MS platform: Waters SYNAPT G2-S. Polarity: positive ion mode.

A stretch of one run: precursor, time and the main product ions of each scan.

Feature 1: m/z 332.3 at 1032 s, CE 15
332.4 <1>
332.3 <100>
297.9 <1>
274.6 <3>
268.0 <2>
262.1 <1>
253.6 <2>
247.5 <1>
241.7 <1>
241.3 <23>
240.3 <53>
219.0 <2>
199.0 <2>
195.0 <1>
193.0 <1>
191.0 <1>
191.0 <1>
188.0 <2>
184.5 <2>
163.0 <2>
158.0 <3>
146.0 <3>
138.9 <7>
103.0 <1>
92.1 <2>
91.1 <26>
87.0 <1>
65.0 <1>

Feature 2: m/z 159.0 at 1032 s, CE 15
159.0 <100>
115.0 <39>
87.0 <41>
75.0 <63>

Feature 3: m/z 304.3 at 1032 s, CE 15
304.3 <100>
304.3 <23>
269.0 <9>
249.1 <11>
249.0 <10>
235.1 <10>
224.9 <8>
220.3 <7>
213.2 <11>
212.2 <42>
139.0 <7>
107.5 <7>
92.1 <13>
91.4 <19>
91.1 <21>

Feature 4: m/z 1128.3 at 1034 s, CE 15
1128.3 <47>
577.1 <6>
504.1 <5>
503.1 <6>
503.1 <6>
475.0 <6>
431.1 <15>
430.1 <28>
429.1 <57>
415.0 <6>
401.0 <5>
369.1 <7>
357.1 <15>
356.1 <17>
356.1 <12>
355.1 <100>
342.0 <13>
341.0 <61>
295.1 <7>
283.0 <10>
282.0 <14>
281.0 <68>
267.0 <14>
221.1 <59>
208.0 <6>
207.0 <30>
147.1 <13>
73.0 <7>

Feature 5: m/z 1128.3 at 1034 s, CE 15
1128.3 <51>
504.1 <4>
503.1 <18>
431.1 <5>
431.1 <6>
430.1 <19>
429.1 <68>
415.0 <8>
401.0 <10>
369.1 <4>
357.1 <13>
356.1 <29>
355.1 <100>
343.0 <5>
342.0 <10>
341.0 <51>
295.1 <4>
295.1 <6>
283.0 <7>
282.0 <16>
281.0 <55>
267.0 <7>
222.1 <7>
221.1 <57>
207.0 <27>
148.1 <5>
147.1 <12>
73.0 <8>

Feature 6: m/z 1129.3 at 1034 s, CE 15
1129.3 <69>
735.8 <6>
503.1 <13>
431.1 <9>
431.1 <7>
430.1 <27>
429.1 <52>
417.0 <9>
415.0 <10>
401.0 <10>
358.1 <6>
357.1 <16>
356.1 <20>
356.1 <11>
355.1 <100>
343.0 <7>
342.0 <16>
341.0 <39>
295.1 <12>
283.0 <8>
282.0 <9>
281.0 <55>
267.0 <13>
222.1 <12>
221.1 <52>
207.0 <19>
147.1 <15>
73.0 <6>

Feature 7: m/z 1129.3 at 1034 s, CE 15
1129.3 <54>
503.1 <6>
431.1 <6>
431.1 <10>
430.1 <30>
429.1 <55>
416.0 <7>
415.0 <8>
369.1 <6>
357.1 <21>
356.1 <34>
355.1 <100>
343.0 <16>
342.0 <13>
341.0 <49>
295.1 <6>
283.0 <8>
283.0 <8>
282.0 <16>
281.0 <71>
267.0 <11>
225.0 <6>
222.1 <12>
221.1 <60>
208.0 <6>
207.0 <25>
147.1 <11>
109.7 <8>

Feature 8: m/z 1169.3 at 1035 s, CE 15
1169.3 <80>
1162.9 <21>
1132.3 <34>
1131.3 <44>
1130.3 <72>
1129.3 <24>
1128.3 <100>
1116.3 <18>
1102.6 <16>
1096.3 <20>
1054.3 <31>
1041.2 <20>
1036.8 <16>
995.2 <27>
993.7 <20>
981.3 <20>
911.2 <16>
831.2 <15>
747.8 <19>
745.3 <16>
701.2 <21>
372.6 <16>
217.7 <31>
199.5 <17>
79.3 <19>
77.7 <15>
67.7 <25>
52.1 <15>

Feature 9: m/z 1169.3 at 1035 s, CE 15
1169.3 <43>
1169.3 <100>
1135.5 <36>
1073.3 <37>
1070.3 <35>
1009.3 <80>
947.9 <41>
878.2 <58>
873.6 <35>
862.5 <58>
837.3 <34>
831.3 <46>
831.2 <42>
771.3 <39>
766.1 <49>
764.6 <40>
738.6 <36>
675.4 <36>
574.5 <31>
561.8 <37>
546.7 <55>
510.8 <43>
482.5 <41>
442.7 <53>
441.1 <40>
390.9 <41>
360.4 <32>
189.5 <58>

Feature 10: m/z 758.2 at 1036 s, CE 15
758.2 <22>
758.2 <6>
645.3 <7>
512.4 <9>
504.1 <9>
503.1 <11>
475.0 <8>
430.1 <8>
429.1 <16>
415.0 <27>
410.8 <7>
356.1 <6>
355.1 <16>
343.0 <10>
341.0 <45>
328.0 <6>
327.0 <9>
327.0 <8>
283.0 <7>
282.0 <16>
281.0 <100>
267.0 <7>
222.1 <8>
221.1 <17>
221.1 <14>
207.0 <26>
147.1 <24>
73.0 <10>

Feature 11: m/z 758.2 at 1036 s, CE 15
758.2 <14>
758.2 <13>
505.1 <5>
504.1 <9>
503.1 <11>
431.1 <9>
430.1 <7>
429.1 <6>
429.1 <15>
416.0 <5>
415.0 <20>
356.1 <10>
355.1 <24>
343.0 <14>
341.0 <54>
328.0 <6>
327.0 <8>
283.0 <11>
282.0 <31>
281.0 <100>
267.0 <12>
265.0 <5>
221.1 <23>
209.0 <8>
207.0 <14>
149.0 <6>
147.1 <19>
73.0 <10>

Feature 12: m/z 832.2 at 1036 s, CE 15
832.2 <19>
745.0 <7>
711.1 <6>
500.3 <7>
489.0 <6>
415.0 <22>
401.0 <9>
388.3 <10>
357.1 <15>
356.1 <33>
355.1 <100>
341.0 <19>
327.0 <11>
283.0 <13>
282.0 <16>
281.0 <77>
267.0 <17>
267.0 <8>
221.1 <41>
210.5 <6>
169.7 <12>
147.1 <14>
95.9 <6>
85.4 <9>
73.0 <12>
51.4 <6>
50.6 <11>
50.3 <6>

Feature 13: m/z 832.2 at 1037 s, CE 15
832.2 <5>
832.2 <19>
815.2 <5>
647.6 <4>
555.8 <4>
512.8 <4>
504.9 <4>
503.1 <8>
429.1 <6>
401.0 <17>
357.1 <10>
356.1 <19>
356.1 <9>
355.1 <100>
343.0 <10>
342.0 <5>
341.0 <26>
327.0 <10>
283.0 <6>
282.1 <5>
282.0 <12>
281.0 <41>
268.0 <5>
267.0 <11>
267.0 <10>
221.1 <28>
147.1 <6>
73.0 <4>

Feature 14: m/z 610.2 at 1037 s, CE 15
562.3 <8>
502.0 <8>
415.0 <9>
401.0 <12>
357.1 <26>
356.1 <9>
356.1 <15>
356.1 <15>
355.1 <100>
327.0 <7>
316.3 <8>
308.3 <8>
283.0 <7>
282.0 <10>
281.0 <48>
268.0 <16>
267.0 <60>
222.1 <8>
221.1 <74>
207.0 <7>
155.0 <7>
152.9 <7>
149.0 <10>
147.1 <17>
145.9 <7>
133.0 <8>
83.4 <8>
73.0 <11>

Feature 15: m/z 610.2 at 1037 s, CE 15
610.2 <26>
610.2 <12>
500.0 <10>
442.4 <10>
413.5 <9>
403.0 <9>
401.0 <25>
401.0 <14>
387.9 <10>
357.1 <18>
356.1 <86>
355.1 <100>
327.0 <42>
301.9 <8>
290.0 <8>
283.0 <13>
282.0 <23>
281.0 <73>
269.0 <17>
268.0 <17>
268.0 <35>
267.0 <76>
222.1 <17>
221.1 <92>
211.8 <11>
149.1 <9>
147.1 <37>
73.0 <36>

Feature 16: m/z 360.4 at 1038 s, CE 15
360.4 <100>
360.2 <19>
352.9 <22>
349.9 <16>
347.8 <15>
312.5 <13>
299.9 <14>
268.3 <83>
245.3 <15>
242.2 <25>
229.0 <13>
213.5 <12>
187.8 <12>
168.6 <13>
156.4 <12>
133.8 <20>
132.9 <12>
100.0 <13>
91.1 <16>
91.0 <17>
85.4 <12>
78.4 <15>
78.3 <14>
74.8 <15>
58.4 <13>
56.4 <12>
52.9 <17>
51.0 <19>

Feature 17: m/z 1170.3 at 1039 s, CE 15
1170.3 <56>
1170.3 <57>
1059.1 <100>
1052.3 <26>
1032.6 <28>
1032.4 <23>
1023.1 <37>
977.1 <31>
975.9 <35>
946.4 <36>
932.7 <31>
928.1 <52>
911.4 <27>
773.2 <36>
748.4 <27>
736.3 <35>
673.1 <24>
552.4 <28>
541.1 <28>
524.4 <31>
517.8 <29>
462.1 <26>
433.6 <22>
427.0 <46>
301.6 <41>
268.2 <23>
233.9 <42>
53.9 <26>

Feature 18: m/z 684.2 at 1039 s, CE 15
684.2 <16>
431.1 <15>
430.1 <32>
429.1 <54>
401.0 <8>
401.0 <5>
357.1 <7>
355.1 <12>
355.1 <19>
344.0 <9>
343.0 <15>
342.0 <15>
342.0 <13>
341.4 <6>
341.0 <100>
325.0 <4>
325.0 <5>
282.0 <6>
281.0 <30>
267.0 <38>
222.1 <6>
221.1 <25>
208.0 <11>
207.0 <25>
149.0 <4>
149.0 <4>
147.1 <22>
73.0 <10>

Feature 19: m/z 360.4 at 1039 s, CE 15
360.5 <4>
360.4 <100>
360.2 <4>
360.1 <4>
360.1 <3>
351.2 <3>
347.1 <2>
329.0 <3>
327.0 <3>
310.9 <5>
300.3 <4>
270.3 <3>
269.3 <16>
268.4 <2>
268.3 <61>
248.0 <3>
219.2 <4>
205.2 <4>
175.3 <3>
107.8 <2>
105.1 <3>
99.9 <3>
92.1 <3>
91.1 <15>
70.9 <7>

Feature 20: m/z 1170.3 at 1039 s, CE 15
1170.3 <70>
1170.3 <50>
1170.3 <23>
1130.3 <21>
1061.9 <38>
1004.1 <30>
992.1 <21>
978.5 <45>
967.3 <59>
889.7 <22>
873.6 <20>
802.3 <32>
792.1 <32>
780.5 <42>
734.2 <33>
724.5 <26>
657.6 <29>
651.8 <42>
605.4 <47>
493.7 <26>
483.9 <20>
426.1 <29>
421.0 <100>
357.1 <22>
356.8 <39>
230.1 <29>
182.9 <22>
166.8 <25>

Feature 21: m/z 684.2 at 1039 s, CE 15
684.2 <27>
431.1 <10>
430.1 <17>
430.1 <19>
429.1 <54>
405.3 <6>
402.0 <6>
401.0 <12>
357.1 <10>
356.1 <8>
355.1 <45>
343.0 <18>
342.0 <16>
342.0 <17>
341.0 <100>
327.0 <6>
325.0 <9>
295.1 <6>
281.0 <25>
267.0 <8>
267.0 <20>
223.1 <7>
221.1 <37>
208.0 <8>
207.0 <31>
207.0 <11>
147.1 <20>
73.0 <11>

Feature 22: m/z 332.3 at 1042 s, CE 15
332.3 <100>
307.2 <4>
262.0 <5>
250.0 <3>
241.3 <13>
240.3 <39>
239.0 <2>
201.2 <2>
190.4 <2>
174.3 <2>
173.4 <2>
141.0 <2>
138.9 <9>
123.0 <3>
120.3 <2>
117.0 <3>
98.8 <3>
93.0 <2>
92.1 <4>
91.1 <29>
89.0 <2>
79.2 <2>
78.6 <2>
73.4 <2>
64.0 <3>
63.3 <3>
60.3 <2>
53.8 <3>

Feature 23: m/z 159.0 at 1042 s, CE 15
129.0 <48>
119.7 <69>
62.5 <100>

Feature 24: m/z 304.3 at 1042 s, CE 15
304.7 <7>
304.3 <58>
304.3 <26>
276.2 <7>
213.2 <13>
212.2 <100>
201.1 <6>
196.0 <9>
174.0 <7>
172.1 <8>
165.0 <7>
92.1 <28>
91.1 <16>

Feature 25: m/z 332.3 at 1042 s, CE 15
332.3 <100>
261.1 <2>
259.5 <1>
245.2 <1>
242.3 <1>
241.7 <1>
241.3 <2>
241.3 <7>
240.3 <40>
232.9 <1>
226.4 <1>
215.0 <1>
201.0 <3>
199.0 <2>
195.0 <2>
191.0 <3>
168.0 <1>
160.0 <3>
157.0 <3>
149.0 <1>
138.9 <2>
137.0 <1>
123.0 <2>
113.0 <1>
92.1 <1>
91.1 <11>
67.1 <1>
58.1 <1>

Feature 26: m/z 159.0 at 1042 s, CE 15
129.0 <100>
105.0 <32>

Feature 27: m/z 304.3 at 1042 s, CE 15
304.3 <100>
288.1 <18>
285.7 <8>
283.4 <10>
270.0 <11>
252.9 <8>
237.0 <9>
224.9 <11>
213.2 <16>
212.6 <9>
212.2 <13>
173.0 <7>
157.0 <7>
91.2 <15>
91.1 <19>
67.7 <9>

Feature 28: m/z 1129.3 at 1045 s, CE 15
1129.3 <73>
1114.8 <6>
505.1 <8>
460.4 <6>
432.1 <7>
431.1 <26>
430.1 <24>
429.1 <48>
415.0 <11>
357.1 <15>
356.1 <26>
356.1 <11>
355.1 <100>
343.0 <6>
343.0 <9>
342.0 <12>
341.0 <51>
296.1 <7>
295.1 <8>
282.0 <16>
281.0 <87>
267.0 <11>
222.1 <19>
221.1 <68>
208.0 <7>
207.0 <31>
147.1 <23>
73.0 <8>

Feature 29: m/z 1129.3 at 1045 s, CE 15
1129.3 <50>
981.8 <8>
503.1 <17>
489.0 <5>
431.1 <9>
430.1 <14>
429.1 <8>
429.1 <58>
357.1 <17>
356.1 <25>
355.1 <100>
343.0 <6>
343.0 <7>
342.0 <10>
341.0 <19>
341.0 <55>
296.1 <8>
295.1 <8>
283.0 <14>
282.0 <8>
281.0 <67>
222.1 <8>
221.1 <40>
209.0 <8>
207.0 <32>
149.0 <5>
147.1 <14>
73.0 <7>

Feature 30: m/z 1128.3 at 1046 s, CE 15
1128.3 <47>
1128.3 <21>
849.0 <6>
504.1 <9>
503.1 <26>
475.0 <6>
431.1 <19>
430.1 <30>
429.1 <74>
369.1 <7>
357.1 <13>
356.1 <14>
356.1 <19>
355.1 <100>
343.0 <6>
342.0 <13>
341.0 <42>
325.0 <6>
295.1 <11>
282.0 <25>
281.0 <90>
267.0 <17>
222.1 <11>
221.1 <42>
208.0 <6>
207.0 <24>
147.1 <11>
73.0 <12>

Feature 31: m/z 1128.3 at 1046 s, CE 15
1128.3 <62>
1014.9 <5>
652.1 <5>
506.1 <5>
503.1 <10>
431.1 <19>
430.1 <35>
429.1 <83>
415.0 <9>
401.0 <5>
369.1 <8>
357.1 <5>
356.1 <32>
355.1 <100>
343.0 <12>
342.0 <15>
341.0 <47>
283.0 <8>
282.0 <10>
281.0 <75>
267.0 <9>
267.0 <6>
225.0 <5>
222.1 <11>
221.1 <67>
207.0 <18>
147.1 <8>
73.0 <7>

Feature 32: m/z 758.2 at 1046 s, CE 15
758.2 <21>
504.1 <7>
503.1 <11>
432.1 <4>
430.1 <4>
429.1 <10>
417.0 <4>
415.0 <15>
395.4 <5>
355.1 <6>
355.1 <6>
343.0 <7>
342.0 <10>
341.0 <35>
327.0 <8>
325.0 <7>
299.1 <6>
283.0 <9>
282.0 <27>
281.0 <100>
267.0 <7>
265.0 <4>
222.1 <7>
221.1 <19>
207.0 <27>
178.7 <4>
147.1 <21>
64.8 <5>

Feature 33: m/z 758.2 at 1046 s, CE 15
758.2 <26>
758.2 <6>
536.4 <6>
505.1 <13>
504.1 <5>
503.1 <22>
430.1 <8>
429.1 <21>
417.0 <5>
417.0 <6>
416.0 <10>
415.0 <28>
356.1 <12>
355.1 <11>
343.0 <9>
342.0 <14>
342.0 <5>
341.0 <53>
327.0 <18>
283.0 <22>
282.0 <43>
281.0 <100>
267.0 <5>
267.0 <5>
221.1 <23>
208.0 <6>
207.0 <24>
147.1 <32>

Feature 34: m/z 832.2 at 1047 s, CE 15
832.2 <22>
832.2 <64>
783.1 <18>
676.1 <14>
668.8 <14>
577.1 <21>
479.4 <14>
470.6 <17>
415.0 <14>
357.1 <36>
356.1 <64>
355.1 <100>
355.1 <31>
341.0 <18>
341.0 <17>
283.0 <18>
282.0 <21>
281.0 <63>
281.0 <33>
273.6 <16>
273.2 <27>
267.0 <56>
222.1 <19>
221.1 <43>
207.0 <31>
158.5 <16>
149.0 <15>
147.1 <18>

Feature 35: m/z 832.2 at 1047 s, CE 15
832.2 <29>
827.8 <8>
525.3 <8>
508.6 <10>
487.1 <7>
430.1 <7>
429.1 <10>
415.0 <12>
412.0 <7>
401.0 <11>
357.1 <18>
356.1 <23>
355.1 <100>
348.6 <9>
341.0 <28>
328.0 <6>
327.0 <13>
283.0 <7>
282.0 <9>
281.0 <57>
268.0 <10>
267.0 <9>
267.0 <20>
221.1 <35>
221.1 <12>
207.0 <18>
206.1 <7>
73.0 <7>

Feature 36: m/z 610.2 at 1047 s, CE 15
610.2 <14>
535.4 <7>
505.6 <6>
468.8 <8>
415.2 <7>
415.0 <11>
411.2 <6>
403.0 <6>
401.0 <17>
368.7 <8>
357.1 <14>
356.1 <36>
355.1 <100>
345.4 <6>
327.0 <7>
282.0 <7>
281.0 <32>
269.0 <10>
269.0 <7>
267.0 <62>
222.1 <15>
221.1 <46>
150.9 <8>
147.1 <14>
73.0 <17>
62.5 <6>
56.0 <7>
54.3 <8>

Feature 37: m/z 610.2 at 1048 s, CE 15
610.2 <7>
577.1 <7>
531.4 <8>
494.3 <7>
491.0 <9>
444.7 <7>
435.9 <9>
403.0 <8>
401.0 <22>
384.9 <12>
372.8 <7>
358.1 <9>
357.1 <20>
356.1 <12>
356.1 <24>
355.1 <100>
339.0 <9>
331.7 <8>
327.0 <22>
283.0 <12>
282.0 <17>
281.0 <57>
268.0 <15>
267.0 <74>
222.1 <15>
221.1 <51>
207.0 <14>
147.1 <25>

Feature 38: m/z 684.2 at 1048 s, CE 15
684.2 <7>
684.2 <9>
515.9 <6>
447.6 <4>
432.1 <4>
431.1 <17>
430.1 <10>
430.1 <11>
429.1 <35>
401.0 <4>
357.1 <9>
356.1 <12>
355.1 <46>
343.0 <23>
342.0 <16>
341.0 <100>
326.0 <4>
325.0 <8>
295.1 <4>
281.0 <16>
267.0 <24>
248.7 <5>
222.1 <4>
221.1 <10>
221.1 <33>
208.0 <5>
207.0 <32>
147.1 <16>

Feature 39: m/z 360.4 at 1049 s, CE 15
360.4 <3>
360.4 <100>
357.8 <5>
357.2 <6>
324.2 <4>
317.9 <4>
311.6 <5>
310.7 <5>
286.7 <2>
283.9 <3>
269.3 <9>
268.3 <13>
268.3 <6>
246.1 <6>
245.8 <4>
227.2 <4>
217.0 <4>
177.2 <4>
164.1 <5>
138.3 <9>
112.6 <3>
106.0 <4>
91.1 <9>
82.8 <3>
63.4 <3>
60.1 <8>
54.4 <3>
54.2 <2>

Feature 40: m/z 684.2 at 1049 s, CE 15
684.2 <14>
684.2 <29>
544.1 <7>
475.0 <7>
450.5 <7>
431.1 <9>
430.1 <47>
429.1 <87>
402.0 <13>
401.0 <8>
356.1 <16>
355.1 <90>
343.0 <16>
343.0 <11>
342.0 <44>
341.0 <100>
325.0 <11>
283.1 <10>
282.0 <9>
281.0 <30>
278.2 <9>
267.0 <39>
222.1 <9>
221.1 <41>
207.0 <45>
164.2 <10>
147.1 <15>
73.0 <26>

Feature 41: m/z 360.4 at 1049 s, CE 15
360.7 <5>
360.4 <100>
326.2 <3>
297.9 <14>
285.2 <6>
268.3 <86>
198.7 <6>
182.9 <4>
91.1 <14>
91.0 <3>
87.0 <9>
69.4 <3>

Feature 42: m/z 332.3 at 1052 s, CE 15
332.3 <100>
332.2 <2>
322.5 <2>
318.5 <4>
316.7 <2>
302.4 <2>
241.3 <10>
240.3 <68>
234.7 <2>
233.5 <1>
215.9 <4>
197.3 <2>
175.9 <1>
165.0 <2>
163.0 <2>
158.0 <2>
145.0 <3>
138.9 <6>
135.5 <1>
128.8 <2>
126.1 <2>
125.8 <2>
98.2 <2>
91.1 <15>
85.7 <2>
60.1 <1>
58.1 <4>
52.0 <1>

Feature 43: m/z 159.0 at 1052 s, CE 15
139.4 <51>
137.8 <51>
134.1 <100>
121.9 <41>
117.0 <46>
114.7 <59>
113.0 <69>
112.0 <41>
104.9 <38>
103.9 <38>
103.0 <95>
92.2 <36>
85.4 <41>

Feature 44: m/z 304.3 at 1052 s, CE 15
304.3 <100>
293.7 <6>
291.9 <15>
265.0 <6>
237.0 <8>
230.2 <8>
219.0 <17>
214.2 <5>
212.2 <39>
212.2 <11>
157.0 <16>
142.0 <5>
123.0 <8>
91.1 <48>
90.3 <5>
79.6 <9>
52.2 <5>

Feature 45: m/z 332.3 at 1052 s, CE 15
332.3 <100>
315.9 <3>
315.2 <2>
303.6 <1>
285.6 <2>
280.8 <2>
268.8 <1>
265.2 <1>
248.7 <2>
241.3 <12>
240.3 <58>
219.0 <3>
219.0 <2>
217.6 <1>
212.2 <1>
204.0 <1>
197.3 <2>
191.2 <2>
189.0 <3>
165.0 <2>
165.0 <2>
157.7 <1>
139.0 <5>
138.9 <1>
115.0 <2>
92.1 <7>
91.1 <30>
81.1 <2>

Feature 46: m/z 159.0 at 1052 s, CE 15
159.0 <100>
131.0 <97>
117.0 <68>
87.0 <61>
87.0 <52>

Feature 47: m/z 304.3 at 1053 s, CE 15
304.3 <92>
304.3 <44>
298.4 <15>
254.1 <23>
213.2 <14>
212.2 <49>
212.2 <74>
196.1 <11>
113.6 <11>
96.8 <38>
92.1 <11>
91.1 <100>

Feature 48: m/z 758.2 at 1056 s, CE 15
758.2 <29>
542.5 <5>
504.1 <5>
503.1 <5>
503.1 <7>
429.1 <22>
415.0 <13>
414.7 <5>
356.1 <5>
355.1 <23>
352.8 <6>
343.0 <5>
343.0 <10>
342.0 <8>
341.0 <43>
327.0 <17>
325.0 <10>
283.0 <21>
282.0 <40>
281.0 <100>
267.0 <10>
222.1 <8>
221.1 <26>
221.1 <5>
207.0 <12>
149.0 <7>
148.1 <6>
147.1 <23>

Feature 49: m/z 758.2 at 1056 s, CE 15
758.2 <40>
503.1 <10>
432.1 <7>
430.1 <7>
429.1 <25>
416.0 <7>
415.0 <9>
357.1 <5>
356.1 <5>
355.1 <16>
355.1 <13>
343.0 <10>
342.0 <6>
342.0 <8>
341.0 <36>
283.1 <6>
283.0 <7>
282.0 <25>
282.0 <8>
281.0 <100>
268.0 <10>
267.0 <15>
221.1 <33>
207.0 <22>
207.0 <5>
148.1 <6>
147.1 <18>
73.0 <8>

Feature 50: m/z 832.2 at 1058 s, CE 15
832.2 <42>
832.2 <13>
563.5 <9>
503.1 <6>
429.1 <13>
416.0 <6>
415.0 <17>
401.0 <17>
391.7 <6>
358.1 <7>
357.1 <30>
356.1 <29>
355.1 <100>
342.0 <7>
341.0 <13>
341.0 <29>
283.0 <8>
282.0 <20>
281.0 <86>
267.0 <10>
267.0 <15>
223.1 <10>
223.1 <9>
222.1 <11>
221.1 <34>
207.0 <11>
147.1 <31>
73.0 <18>

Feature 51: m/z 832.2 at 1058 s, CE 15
832.2 <37>
444.7 <4>
430.1 <6>
430.1 <7>
429.1 <11>
419.4 <4>
415.0 <4>
403.0 <5>
401.0 <10>
401.0 <7>
357.1 <8>
356.1 <26>
355.1 <100>
345.0 <9>
343.0 <7>
342.0 <10>
341.0 <17>
327.0 <10>
282.0 <7>
281.0 <52>
267.0 <16>
223.1 <4>
222.1 <11>
221.1 <37>
207.0 <5>
149.0 <6>
147.1 <22>
73.0 <6>
